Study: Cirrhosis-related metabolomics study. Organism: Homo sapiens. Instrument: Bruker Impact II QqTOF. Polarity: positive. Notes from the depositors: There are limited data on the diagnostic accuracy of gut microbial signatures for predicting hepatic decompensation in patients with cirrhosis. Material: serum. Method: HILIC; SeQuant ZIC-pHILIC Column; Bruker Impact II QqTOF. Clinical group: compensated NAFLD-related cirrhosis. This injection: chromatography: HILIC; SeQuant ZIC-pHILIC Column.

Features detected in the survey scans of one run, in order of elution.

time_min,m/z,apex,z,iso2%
27.49,149.023,1.2e3,-,-
27.49,109.102,9.2e2,-,-
27.49,251.181,6.6e2,-,-
27.50,681.482,8.6e2,-,-
27.50,177.056,7.7e2,-,-
27.50,222.146,6.0e2,-,-
27.50,311.200,6.4e2,-,-
27.51,205.085,8.4e2,-,-
27.51,95.085,3.8e2,-,-
27.52,221.120,5.2e2,-,-
27.53,193.158,6.5e2,-,-
27.54,169.085,5.5e2,-,-
27.55,194.115,7.1e2,-,-
27.57,155.107,7.6e2,-,-
27.58,229.178,5.3e2,-,-
27.60,171.101,5.7e2,-,-
27.60,82.026,6.7e2,-,-
27.61,313.144,9.4e2,-,-
27.61,177.054,7.3e2,-,-
27.63,226.180,5.0e2,-,-
27.63,131.118,4.7e2,-,-
27.64,193.156,4.4e2,-,-
27.64,157.017,3.8e2,-,-
27.65,222.146,4.5e2,-,-
27.67,161.096,4.5e2,-,-
27.70,132.102,6.7e2,-,-
27.71,194.116,5.6e2,-,-
27.72,172.133,1.1e3,-,-
27.72,111.117,5.7e2,-,-
27.72,221.118,4.9e2,-,-
27.73,193.158,9.0e2,-,-
27.74,155.974,5.8e2,-,-
27.75,81.031,5.5e2,-,-
27.76,91.054,6.3e2,-,-
27.77,327.008,6.9e2,-,-
27.77,411.252,5.1e2,-,-
27.78,663.456,5.8e2,-,-
27.79,131.118,5.9e2,-,-
27.79,435.251,4.3e2,-,-
27.79,159.050,4.1e2,-,-
27.80,338.342,1.2e3,-,-
27.82,428.273,5.9e2,-,-
27.84,211.169,1.2e3,-,-
27.85,329.005,7.5e2,-,-
27.85,194.117,4.9e2,-,-
27.86,98.976,6.0e2,-,-
27.88,244.192,5.1e2,-,-
27.90,272.969,7.5e2,-,-
27.91,251.180,6.7e2,-,-
27.91,159.050,5.1e2,-,-
27.95,329.004,5.7e2,-,-
27.96,125.071,7.0e2,-,-
27.97,226.179,5.6e2,-,-
27.97,681.487,9.2e2,-,-
27.97,111.117,5.7e2,-,-
27.97,98.975,4.3e2,-,-
27.98,244.189,5.7e2,-,-
27.98,109.101,5.7e2,-,-
27.99,432.239,4.2e2,-,-
27.99,177.054,6.5e2,-,-
27.99,193.158,6.1e2,-,-
27.99,435.244,4.9e2,-,-
27.99,91.054,4.5e2,-,-
28.01,663.458,6.3e2,-,-
28.01,116.071,8.5e2,-,-
28.01,81.031,5.5e2,-,-
28.02,132.102,5.3e2,-,-
28.04,428.279,8.2e2,-,-
28.04,272.970,7.5e2,-,-
28.04,123.117,4.3e2,-,-
28.06,681.480,6.4e2,-,-
28.06,159.050,5.9e2,-,-
28.06,125.070,4.6e2,-,-
28.07,244.192,5.5e2,-,-
28.10,200.164,1.5e3,-,-
28.10,205.085,5.2e2,-,-
28.12,251.181,5.4e2,-,-
28.12,452.274,5.8e2,-,-
28.13,311.200,8.6e2,-,-
28.15,107.967,1.2e3,-,-
28.15,277.178,5.5e2,-,-
28.16,205.084,3.7e2,-,-
28.19,313.143,9.4e2,-,-
28.19,327.008,5.5e2,-,-
28.19,226.180,6.2e2,-,-
28.23,681.485,8.5e2,-,-
28.23,109.101,5.0e2,-,-
28.24,452.277,6.2e2,-,-
28.25,428.276,7.4e2,-,-
28.26,315.231,6.9e2,-,-
28.26,432.240,5.6e2,-,-
28.27,116.071,4.6e2,-,-
28.30,244.189,5.4e2,-,-
28.30,177.054,7.8e2,-,-
28.31,432.238,6.1e2,-,-
28.31,193.158,4.9e2,-,-
28.33,244.192,5.7e2,-,-
28.34,393.240,8.7e2,-,-
28.35,435.251,6.3e2,-,-
28.38,155.107,7.2e2,-,-
